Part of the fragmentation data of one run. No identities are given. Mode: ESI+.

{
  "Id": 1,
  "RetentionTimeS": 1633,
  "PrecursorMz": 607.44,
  "msms": {"282.198": 77, "333.232": 146, "337.391": 93, "345.240": 145, "375.323": 76, "397.287": 104, "406.232": 78, "412.281": 104, "429.366": 217, "441.253": 162, "456.318": 106, "471.007": 88, "477.275": 107, "487.531": 186, "491.963": 152, "497.426": 152, "509.501": 88, "513.417": 76, "515.524": 327, "520.115": 106, "525.574": 80, "526.794": 250, "533.378": 193, "535.341": 104, "536.310": 279, "538.316": 70, "547.388": 977, "548.285": 166, "549.210": 357, "551.108": 151, "561.412": 125, "579.252": 82, "588.826": 73, "589.478": 1000, "590.290": 176, "593.307": 91}
}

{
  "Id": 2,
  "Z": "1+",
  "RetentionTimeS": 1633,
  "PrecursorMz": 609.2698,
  "msms": {"357.148": 38, "489.083": 25, "489.719": 26, "527.445": 49, "528.401": 25, "529.291": 40, "531.578": 107, "532.234": 93, "535.563": 20, "537.391": 22, "549.241": 161, "550.232": 156, "551.235": 25, "560.232": 59, "578.118": 20, "591.222": 647, "592.171": 1000, "593.169": 94}
}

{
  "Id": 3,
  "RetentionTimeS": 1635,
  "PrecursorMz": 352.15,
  "msms": {"123.085": 75, "159.200": 87, "159.945": 53, "173.151": 85, "184.164": 61, "191.232": 132, "210.220": 81, "217.976": 100, "223.133": 178, "241.262": 68, "243.820": 240, "259.063": 168, "265.186": 170, "267.089": 133, "268.309": 213, "269.207": 216, "270.324": 1000, "271.142": 84, "278.281": 62, "282.281": 99, "289.202": 54, "293.243": 53, "294.282": 123, "296.215": 175, "301.376": 164, "302.378": 82, "304.197": 68, "309.254": 82, "310.191": 222, "310.977": 748, "321.196": 97, "323.287": 85, "324.042": 102, "333.088": 244, "334.253": 324, "335.074": 134}
}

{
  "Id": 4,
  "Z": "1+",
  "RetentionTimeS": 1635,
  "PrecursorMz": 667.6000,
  "msms": {"264.986": 96, "379.975": 48, "401.161": 81, "405.482": 91, "456.060": 58, "461.291": 57, "462.657": 51, "491.145": 71, "495.263": 75, "500.471": 123, "515.858": 103, "517.176": 47, "530.590": 145, "540.930": 43, "547.567": 93, "548.439": 144, "549.329": 71, "561.389": 77, "586.394": 77, "587.317": 70, "598.883": 148, "599.554": 99, "600.596": 49, "606.625": 98, "607.277": 1000, "607.922": 103, "608.516": 197, "609.083": 139, "618.330": 124, "620.942": 102, "626.181": 57, "631.171": 295, "632.375": 111, "640.446": 123, "649.359": 236, "650.699": 67}
}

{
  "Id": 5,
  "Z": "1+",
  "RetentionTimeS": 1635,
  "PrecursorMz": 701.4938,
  "msms": {"266.922": 81, "278.125": 28, "415.343": 63, "423.096": 54, "428.235": 41, "430.818": 150, "436.306": 72, "452.132": 72, "457.357": 96, "458.313": 41, "465.490": 65, "486.877": 26, "498.881": 130, "500.201": 37, "506.532": 48, "509.869": 39, "520.406": 36, "542.489": 43, "544.866": 107, "565.906": 44, "566.617": 425, "574.050": 27, "587.197": 26, "592.389": 50, "601.479": 65, "607.382": 58, "620.653": 29, "624.999": 99, "634.616": 148, "645.363": 210, "656.403": 130, "666.259": 71, "670.116": 36, "683.669": 70, "684.446": 1000, "685.353": 227}
}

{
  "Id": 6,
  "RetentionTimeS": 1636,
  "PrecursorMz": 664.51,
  "msms": {"212.247": 1000, "293.068": 21, "311.236": 28, "329.147": 29, "355.361": 29, "365.184": 28, "368.098": 68, "390.111": 60, "411.225": 32, "429.320": 30, "445.136": 25, "452.923": 21, "453.442": 288, "487.233": 31, "489.512": 30, "502.288": 49, "503.504": 22, "523.083": 22, "528.890": 30, "542.746": 22, "544.072": 25, "545.490": 94, "551.256": 22, "552.260": 303, "568.396": 29, "584.701": 21, "593.425": 37, "603.380": 78, "604.340": 24, "605.391": 224, "607.192": 55, "608.265": 486, "609.239": 36, "615.563": 25, "646.325": 142, "647.332": 110}
}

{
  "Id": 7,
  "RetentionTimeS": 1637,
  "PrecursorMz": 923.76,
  "msms": {"306.241": 86, "325.144": 90, "464.892": 61, "511.031": 65, "561.293": 50, "568.950": 61, "627.334": 54, "639.538": 252, "640.522": 393, "641.385": 96, "651.147": 149, "651.968": 72, "653.504": 68, "656.955": 40, "669.361": 37, "718.532": 31, "721.552": 71, "736.933": 55, "786.510": 259, "787.371": 35, "803.247": 55, "819.644": 54, "855.136": 214, "863.454": 1000, "864.115": 42, "865.630": 60, "870.625": 199, "879.502": 49, "887.482": 44}
}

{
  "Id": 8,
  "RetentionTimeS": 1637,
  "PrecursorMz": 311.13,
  "msms": {"135.020": 31, "142.861": 1000, "148.968": 33, "228.171": 100, "242.845": 65, "269.790": 40, "293.212": 66, "294.171": 21}
}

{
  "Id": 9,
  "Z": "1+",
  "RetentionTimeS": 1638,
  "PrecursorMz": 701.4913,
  "msms": {"311.215": 7, "425.391": 7, "457.302": 13, "475.095": 10, "493.483": 6, "540.575": 7, "564.423": 11, "586.965": 6, "588.167": 6, "591.495": 7, "599.405": 7, "613.284": 12, "618.474": 7, "641.494": 6, "654.755": 7, "657.413": 9, "665.724": 5, "683.450": 119, "684.692": 14, "701.493": 1000}
}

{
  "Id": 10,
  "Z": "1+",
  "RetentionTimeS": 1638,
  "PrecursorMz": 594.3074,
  "msms": {"191.027": 74, "212.171": 112, "254.990": 174, "260.011": 81, "327.241": 74, "329.144": 81, "339.807": 153, "347.164": 110, "358.022": 64, "382.182": 162, "416.166": 80, "453.080": 83, "457.523": 70, "463.337": 156, "469.349": 200, "489.427": 250, "491.558": 135, "493.881": 143, "512.251": 1000, "526.043": 76, "533.279": 222, "534.358": 362, "535.212": 221, "537.165": 61, "539.099": 80, "548.114": 105, "548.980": 99, "550.322": 156, "552.659": 130, "556.234": 70, "557.479": 86, "563.147": 151, "567.193": 140, "575.074": 95, "575.832": 151, "576.602": 501}
}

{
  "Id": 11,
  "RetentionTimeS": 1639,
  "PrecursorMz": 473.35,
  "msms": {"135.002": 24, "295.170": 182, "333.303": 22, "349.337": 26, "376.042": 26, "390.414": 20, "404.898": 38, "413.264": 749, "413.988": 61, "417.179": 42, "429.432": 24, "430.110": 27, "431.230": 1000, "446.435": 22, "454.127": 56, "455.256": 188, "456.379": 56}
}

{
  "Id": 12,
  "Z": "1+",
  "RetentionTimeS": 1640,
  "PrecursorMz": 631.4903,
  "msms": {"238.175": 39, "254.105": 44, "286.241": 132, "311.196": 116, "319.122": 905, "343.193": 433, "347.401": 39, "353.136": 52, "355.424": 63, "357.139": 57, "375.152": 1000, "383.112": 65, "411.155": 46, "420.444": 57, "422.278": 50, "434.219": 108, "436.851": 45, "482.851": 59, "493.865": 54, "494.826": 79, "505.047": 54, "531.200": 46, "532.257": 47, "539.253": 44, "544.692": 85, "547.339": 40, "562.922": 226, "563.904": 58, "571.379": 291, "575.478": 67, "585.311": 45, "595.205": 56, "597.304": 44, "603.615": 42, "612.741": 44, "613.271": 257}
}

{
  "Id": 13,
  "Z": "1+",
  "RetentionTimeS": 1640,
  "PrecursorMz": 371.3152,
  "msms": {"128.993": 511, "146.901": 807, "230.043": 27, "234.901": 49, "240.883": 426, "259.007": 1000, "284.118": 52, "290.221": 71, "303.104": 37, "311.130": 425, "312.188": 28, "313.172": 133, "315.200": 26, "325.698": 67, "328.077": 47, "328.658": 25, "329.177": 179, "353.199": 136, "354.088": 104, "355.073": 105}
}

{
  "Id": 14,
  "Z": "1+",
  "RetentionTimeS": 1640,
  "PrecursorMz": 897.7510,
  "msms": {"319.272": 224, "321.384": 141, "471.126": 21, "558.618": 26, "577.744": 33, "583.074": 50, "597.270": 36, "599.262": 25, "601.552": 45, "613.513": 192, "615.550": 176, "616.450": 70, "617.796": 37, "632.678": 71, "634.644": 31, "641.401": 1000, "642.596": 118, "694.737": 35, "729.916": 36, "761.906": 43, "762.822": 31, "778.417": 26, "829.124": 20, "830.605": 76, "838.426": 122, "859.828": 31, "881.164": 23}
}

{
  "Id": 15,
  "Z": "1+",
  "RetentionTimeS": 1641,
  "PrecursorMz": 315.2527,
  "msms": {"185.115": 171, "241.075": 1000, "259.087": 190, "297.185": 27}
}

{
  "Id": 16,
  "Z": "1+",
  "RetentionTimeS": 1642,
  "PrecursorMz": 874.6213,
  "msms": {"272.792": 295, "321.286": 110, "409.763": 290, "509.468": 352, "537.082": 221, "546.446": 177, "555.054": 124, "569.330": 473, "587.503": 205, "601.377": 601, "617.380": 404, "618.741": 884, "626.583": 84, "635.282": 103, "637.983": 349, "645.571": 400, "649.394": 388, "657.113": 125, "658.785": 417, "662.683": 332, "673.490": 274, "678.624": 250, "689.451": 205, "715.191": 147, "715.987": 602, "739.130": 669, "755.490": 227, "764.309": 1000, "770.206": 272, "793.758": 544, "807.061": 433, "815.470": 331, "840.640": 625, "843.678": 599, "846.815": 572, "857.703": 175}
}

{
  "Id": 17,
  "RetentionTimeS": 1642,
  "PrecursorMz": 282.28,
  "msms": {"94.987": 31, "96.997": 33, "106.851": 24, "108.973": 39, "111.044": 50, "114.002": 32, "121.006": 34, "122.975": 45, "124.937": 40, "127.995": 42, "135.006": 65, "136.992": 33, "142.124": 34, "148.983": 74, "151.011": 49, "153.132": 34, "156.090": 34, "162.968": 110, "165.098": 39, "167.039": 39, "170.189": 30, "177.089": 52, "184.193": 30, "191.121": 44, "198.175": 32, "212.136": 40, "226.080": 49, "240.169": 28, "247.206": 1000, "265.226": 998}
}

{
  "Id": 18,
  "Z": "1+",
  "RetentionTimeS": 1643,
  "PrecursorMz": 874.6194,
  "msms": {"409.969": 277, "484.997": 237, "496.740": 258, "543.979": 491, "546.543": 197, "557.647": 538, "564.455": 103, "591.268": 210, "593.006": 531, "599.672": 464, "616.584": 168, "617.177": 292, "618.038": 162, "623.995": 530, "628.113": 497, "632.509": 240, "668.422": 556, "710.695": 209, "736.812": 544, "737.450": 235, "737.951": 187, "738.525": 102, "746.403": 249, "754.644": 257, "763.234": 1000, "774.656": 282, "783.448": 246, "796.950": 344, "814.187": 347, "828.698": 219, "837.841": 397, "839.654": 398, "855.141": 123, "856.612": 207}
}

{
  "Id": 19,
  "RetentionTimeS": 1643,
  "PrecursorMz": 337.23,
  "msms": {"135.181": 147, "146.844": 179, "158.972": 247, "163.052": 257, "175.056": 105, "179.166": 112, "183.132": 171, "184.037": 105, "184.833": 101, "185.984": 154, "189.186": 209, "196.028": 184, "197.077": 116, "198.124": 166, "201.069": 178, "205.142": 180, "208.832": 162, "212.995": 112, "224.031": 192, "231.282": 177, "237.231": 100, "266.216": 473, "267.199": 180, "269.003": 249, "275.298": 266, "281.138": 140, "287.356": 521, "294.209": 1000, "295.172": 267, "296.144": 597, "305.143": 312, "309.208": 176, "310.217": 117, "319.137": 988, "319.998": 213, "322.300": 315}
}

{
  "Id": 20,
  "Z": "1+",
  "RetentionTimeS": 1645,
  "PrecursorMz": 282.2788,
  "msms": {"95.033": 52, "96.959": 44, "109.087": 38, "111.133": 30, "121.025": 32, "122.060": 31, "123.113": 27, "123.935": 32, "128.014": 32, "135.005": 81, "136.174": 55, "137.006": 34, "138.176": 55, "139.001": 43, "149.044": 65, "150.127": 63, "151.013": 28, "152.048": 36, "156.084": 32, "156.857": 24, "163.045": 50, "164.107": 77, "177.157": 38, "178.079": 42, "182.008": 23, "185.141": 29, "191.098": 40, "198.146": 37, "212.246": 48, "213.205": 78, "227.270": 73, "242.020": 33, "247.221": 262, "248.199": 912, "265.199": 336, "266.210": 1000}
}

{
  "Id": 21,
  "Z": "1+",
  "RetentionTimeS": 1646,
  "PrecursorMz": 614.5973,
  "msms": {"307.336": 1000, "308.307": 147, "309.330": 22, "360.940": 27, "403.259": 35, "478.987": 28, "546.371": 40, "596.362": 40, "596.920": 29}
}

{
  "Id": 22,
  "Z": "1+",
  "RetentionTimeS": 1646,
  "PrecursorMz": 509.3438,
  "msms": {"196.996": 1000, "213.013": 90, "222.197": 71, "253.173": 466, "260.092": 93, "274.082": 48, "286.742": 101, "313.311": 351, "321.249": 70, "353.235": 131, "361.239": 76, "371.250": 52, "373.010": 165, "379.329": 93, "382.310": 134, "389.410": 149, "396.230": 120, "397.141": 105, "409.384": 83, "426.250": 53, "427.297": 123, "428.350": 120, "440.970": 523, "449.149": 198, "452.008": 60, "460.457": 52, "463.367": 59, "464.243": 105, "467.421": 74, "473.102": 307, "478.394": 59, "480.882": 79, "490.231": 89, "491.351": 888, "492.698": 49, "494.130": 172}
}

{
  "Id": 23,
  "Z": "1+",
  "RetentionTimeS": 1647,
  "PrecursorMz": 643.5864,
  "msms": {"262.008": 136, "293.334": 110, "331.178": 100, "335.342": 111, "357.103": 519, "375.150": 161, "383.323": 112, "387.403": 133, "429.298": 108, "433.234": 157, "444.134": 109, "447.249": 110, "475.842": 128, "477.260": 182, "483.302": 123, "491.334": 120, "494.328": 113, "499.186": 92, "502.219": 93, "503.497": 95, "508.046": 168, "508.956": 182, "539.091": 103, "543.298": 320, "544.573": 133, "546.408": 147, "567.068": 171, "575.499": 103, "576.663": 107, "587.361": 219, "599.450": 162, "600.330": 192, "614.414": 129, "626.285": 1000, "626.994": 360, "631.961": 147}
}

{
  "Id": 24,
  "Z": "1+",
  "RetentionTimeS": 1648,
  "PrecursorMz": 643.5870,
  "msms": {"214.992": 183, "222.139": 107, "285.303": 117, "292.989": 169, "333.906": 146, "353.230": 142, "355.154": 266, "364.148": 183, "370.405": 107, "372.717": 136, "373.344": 224, "401.216": 174, "410.307": 139, "423.007": 294, "426.998": 279, "428.315": 150, "438.161": 220, "461.310": 130, "476.179": 206, "482.442": 136, "501.339": 187, "506.865": 876, "523.552": 192, "524.061": 113, "527.321": 238, "531.246": 147, "561.239": 742, "574.907": 184, "583.390": 540, "584.590": 167, "593.174": 116, "599.078": 193, "613.316": 312, "616.518": 273, "625.399": 1000, "626.382": 338}
}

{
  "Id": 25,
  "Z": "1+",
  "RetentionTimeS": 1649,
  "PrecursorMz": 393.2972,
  "msms": {"149.040": 129, "149.967": 79, "167.904": 49, "221.050": 91, "226.157": 138, "233.176": 49, "240.950": 64, "261.184": 104, "268.087": 56, "271.113": 49, "276.988": 39, "281.203": 1000, "287.005": 67, "289.030": 68, "295.203": 42, "307.097": 56, "309.226": 122, "312.254": 61, "318.986": 42, "321.279": 49, "322.254": 50, "323.231": 45, "325.109": 77, "327.279": 149, "335.203": 49, "336.238": 52, "337.195": 50, "347.004": 39, "351.202": 78, "352.326": 65, "357.047": 52, "361.226": 42, "364.165": 82, "375.153": 718, "375.988": 118, "379.086": 49}
}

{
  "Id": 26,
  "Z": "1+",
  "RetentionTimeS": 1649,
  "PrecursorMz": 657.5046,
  "msms": {"317.258": 43, "319.178": 1000, "331.406": 64, "338.926": 49, "343.075": 69, "349.336": 49, "351.420": 75, "353.297": 82, "361.085": 42, "369.139": 37, "375.244": 705, "376.136": 41, "383.235": 55, "451.416": 35, "463.411": 61, "485.283": 35, "491.452": 40, "521.328": 70, "523.377": 52, "532.561": 44, "534.435": 40, "572.336": 50, "573.325": 61, "577.051": 39, "589.320": 202, "593.339": 48, "594.425": 44, "597.087": 129, "597.636": 82, "598.433": 41, "599.257": 411, "600.317": 171, "607.379": 43, "614.371": 88, "638.730": 83, "639.461": 365}
}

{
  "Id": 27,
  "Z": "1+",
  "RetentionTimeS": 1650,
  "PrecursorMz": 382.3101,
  "msms": {"117.061": 27, "159.068": 99, "173.106": 103, "185.221": 23, "223.160": 46, "255.241": 25, "300.237": 1000, "364.240": 21}
}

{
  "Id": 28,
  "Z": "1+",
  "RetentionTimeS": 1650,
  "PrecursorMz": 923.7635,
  "msms": {"318.749": 24, "319.285": 401, "320.251": 77, "320.838": 29, "321.372": 45, "328.022": 33, "347.028": 21, "355.841": 27, "603.404": 85, "605.262": 25, "614.531": 43, "639.508": 833, "640.568": 42, "641.441": 1000, "652.282": 30, "667.470": 54, "671.515": 47, "683.398": 46, "698.584": 34, "701.541": 48, "706.614": 99, "718.614": 30, "731.196": 23, "745.079": 23, "750.503": 25, "788.485": 30, "804.976": 27, "842.372": 22, "856.645": 46, "862.445": 49, "864.582": 503, "878.111": 27, "886.373": 51, "896.335": 31, "905.713": 167, "906.629": 129}
}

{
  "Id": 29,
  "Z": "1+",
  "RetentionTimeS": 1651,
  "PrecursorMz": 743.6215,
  "msms": {"297.081": 114, "360.996": 132, "378.171": 84, "411.365": 88, "421.236": 117, "453.258": 114, "454.951": 91, "461.453": 300, "469.266": 119, "488.177": 137, "489.405": 80, "504.333": 88, "505.200": 83, "507.303": 131, "531.344": 231, "545.407": 131, "552.577": 186, "555.651": 116, "565.234": 285, "566.357": 135, "606.625": 87, "607.515": 463, "619.445": 91, "628.047": 218, "642.878": 151, "661.795": 186, "671.414": 139, "674.944": 191, "679.730": 169, "683.348": 642, "684.305": 96, "685.638": 111, "686.433": 111, "707.909": 108, "708.510": 243, "725.365": 1000}
}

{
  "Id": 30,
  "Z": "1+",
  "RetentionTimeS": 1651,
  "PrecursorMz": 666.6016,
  "msms": {"212.207": 590, "213.267": 133, "214.807": 124, "249.168": 94, "297.353": 91, "358.239": 161, "388.213": 112, "393.101": 107, "401.236": 131, "406.379": 113, "442.948": 82, "454.395": 264, "463.135": 91, "478.131": 91, "488.055": 227, "489.106": 117, "500.214": 105, "510.330": 84, "537.491": 88, "543.352": 122, "546.107": 177, "547.266": 256, "594.176": 95, "595.447": 109, "598.315": 226, "606.447": 843, "607.332": 1000, "617.447": 220, "620.131": 93, "621.003": 214, "630.065": 352, "630.765": 93, "631.455": 350, "635.436": 134, "648.448": 209, "649.159": 285}
}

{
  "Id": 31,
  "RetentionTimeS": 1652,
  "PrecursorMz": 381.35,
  "msms": {"132.936": 120, "134.951": 286, "147.110": 401, "149.047": 323, "159.129": 531, "161.090": 703, "162.985": 155, "173.157": 203, "175.157": 402, "187.016": 279, "189.239": 296, "191.221": 231, "199.148": 203, "201.004": 414, "203.209": 376, "213.179": 254, "215.102": 395, "217.051": 277, "229.139": 292, "230.170": 188, "231.115": 275, "235.039": 115, "243.255": 443, "245.241": 443, "247.181": 134, "255.221": 484, "271.224": 1000, "273.098": 283, "297.294": 589, "299.261": 585, "300.345": 416, "311.254": 933, "313.223": 344, "321.175": 291, "325.209": 523, "363.199": 643}
}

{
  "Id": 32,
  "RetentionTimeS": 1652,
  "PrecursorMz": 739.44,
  "msms": {"373.425": 27, "399.492": 43, "465.313": 52, "466.849": 34, "489.367": 1000, "490.247": 46, "491.203": 428, "491.710": 72, "509.617": 37, "512.888": 27, "513.553": 28, "549.231": 29, "551.524": 79, "559.333": 32, "566.760": 55, "577.725": 23, "581.423": 30, "591.093": 40, "592.967": 27, "617.660": 20, "619.500": 86, "627.637": 21, "640.501": 46, "644.352": 33, "668.799": 23, "678.481": 76, "679.116": 42, "679.687": 29, "692.480": 29, "693.834": 43, "695.125": 55, "700.774": 30, "701.378": 61, "703.315": 52, "721.649": 52, "722.304": 28}
}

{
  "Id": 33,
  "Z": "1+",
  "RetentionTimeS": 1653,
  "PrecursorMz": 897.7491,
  "msms": {"319.385": 519, "320.197": 149, "613.614": 481, "614.504": 449, "639.363": 820, "640.601": 1000, "660.263": 237, "721.754": 269, "729.974": 246, "760.851": 194}
}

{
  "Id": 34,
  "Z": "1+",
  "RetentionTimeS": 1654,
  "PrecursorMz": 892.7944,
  "msms": {"289.122": 30, "354.261": 55, "429.655": 34, "523.669": 51, "557.533": 24, "573.471": 48, "576.864": 24, "577.678": 43, "591.817": 55, "593.324": 29, "599.576": 45, "601.703": 63, "602.452": 35, "619.814": 39, "626.908": 56, "656.443": 91, "693.696": 53, "708.304": 50, "713.567": 83, "733.714": 31, "757.174": 91, "771.483": 57, "773.611": 148, "777.152": 37, "801.034": 37, "813.480": 56, "824.784": 51, "833.473": 1000, "849.344": 80, "858.400": 59, "858.956": 27, "862.894": 60, "875.282": 23, "876.386": 136}
}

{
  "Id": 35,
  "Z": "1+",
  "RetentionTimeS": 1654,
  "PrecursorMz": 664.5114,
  "msms": {"212.079": 1000, "212.764": 143, "241.296": 53, "325.007": 54, "345.085": 128, "411.059": 54, "453.280": 393, "454.207": 354, "471.762": 56, "486.287": 81, "487.117": 94, "488.486": 67, "491.334": 133, "499.379": 89, "529.442": 53, "545.225": 177, "553.189": 280, "578.385": 86, "584.136": 75, "585.472": 83, "596.754": 59, "597.796": 122, "605.433": 996, "606.420": 128, "606.936": 49, "607.600": 63, "609.591": 275, "619.277": 73, "620.530": 46, "621.304": 61, "623.385": 95, "629.250": 69, "637.248": 76, "647.428": 276, "648.328": 338, "649.339": 59}
}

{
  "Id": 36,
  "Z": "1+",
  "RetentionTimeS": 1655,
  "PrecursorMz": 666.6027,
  "msms": {"357.152": 93, "378.311": 61, "395.265": 167, "411.230": 127, "419.323": 78, "433.108": 106, "451.304": 74, "485.221": 75, "491.182": 130, "509.327": 96, "516.216": 61, "527.485": 61, "529.517": 75, "530.770": 138, "531.557": 65, "535.472": 95, "547.239": 74, "548.049": 84, "551.355": 82, "561.623": 86, "565.140": 69, "578.523": 83, "581.485": 84, "598.887": 220, "599.538": 70, "607.313": 1000, "608.323": 181, "609.224": 106, "610.180": 84, "617.504": 62, "619.434": 74, "620.698": 60, "630.641": 126, "648.135": 82, "649.375": 196, "650.348": 398}
}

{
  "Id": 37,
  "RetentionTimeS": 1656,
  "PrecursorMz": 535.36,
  "msms": {"197.094": 151, "212.118": 101, "226.018": 109, "245.017": 79, "246.149": 103, "253.158": 70, "257.235": 58, "286.167": 58, "307.020": 72, "331.407": 107, "344.082": 64, "357.393": 73, "363.357": 129, "367.176": 186, "398.470": 201, "405.193": 213, "407.176": 95, "410.172": 125, "414.192": 139, "417.110": 160, "424.150": 59, "427.394": 152, "434.824": 78, "466.865": 67, "474.567": 82, "475.070": 310, "476.382": 102, "477.194": 166, "483.298": 68, "489.299": 243, "491.370": 106, "506.032": 136, "507.100": 72, "514.471": 74, "516.357": 171, "517.325": 1000}
}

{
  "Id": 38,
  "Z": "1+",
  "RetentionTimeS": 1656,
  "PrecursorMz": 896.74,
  "msms": {"311.950": 37, "319.245": 284, "369.390": 62, "382.842": 31, "599.435": 139, "613.513": 696, "621.345": 36, "639.333": 1000, "716.386": 77, "760.426": 62, "836.294": 220, "854.965": 56, "861.311": 33, "878.122": 49}
}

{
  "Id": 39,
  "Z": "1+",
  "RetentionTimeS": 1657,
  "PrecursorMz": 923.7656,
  "msms": {"491.585": 88, "495.282": 102, "593.090": 78, "639.452": 651, "640.061": 100, "640.639": 618, "641.402": 147, "657.412": 82, "786.742": 153, "803.140": 210, "803.676": 324, "821.565": 87, "841.281": 95, "854.775": 145, "863.192": 268, "863.725": 1000, "905.566": 188}
}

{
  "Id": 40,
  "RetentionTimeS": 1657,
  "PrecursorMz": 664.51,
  "msms": {"212.091": 1000, "262.169": 36, "281.099": 49, "343.190": 113, "344.280": 59, "385.263": 32, "391.122": 34, "410.444": 36, "423.239": 29, "443.242": 28, "453.366": 538, "496.102": 84, "497.239": 45, "500.307": 38, "512.452": 27, "539.313": 51, "545.149": 71, "546.219": 33, "551.106": 166, "552.377": 177, "574.467": 31, "577.720": 33, "591.143": 36, "601.558": 45, "603.408": 31, "604.470": 86, "605.406": 313, "607.264": 114, "608.176": 448, "619.051": 30, "632.399": 48, "635.633": 36, "636.436": 48, "646.212": 57, "647.466": 92, "664.520": 67}
}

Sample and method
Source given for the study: sea water
MS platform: TSQ Vantage (Thermo Scientific)
Sample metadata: method: reverse phase LC, TSQ Vantage SRM, ESI; setting: coastal bay, surface water; material: surface seawater
Title: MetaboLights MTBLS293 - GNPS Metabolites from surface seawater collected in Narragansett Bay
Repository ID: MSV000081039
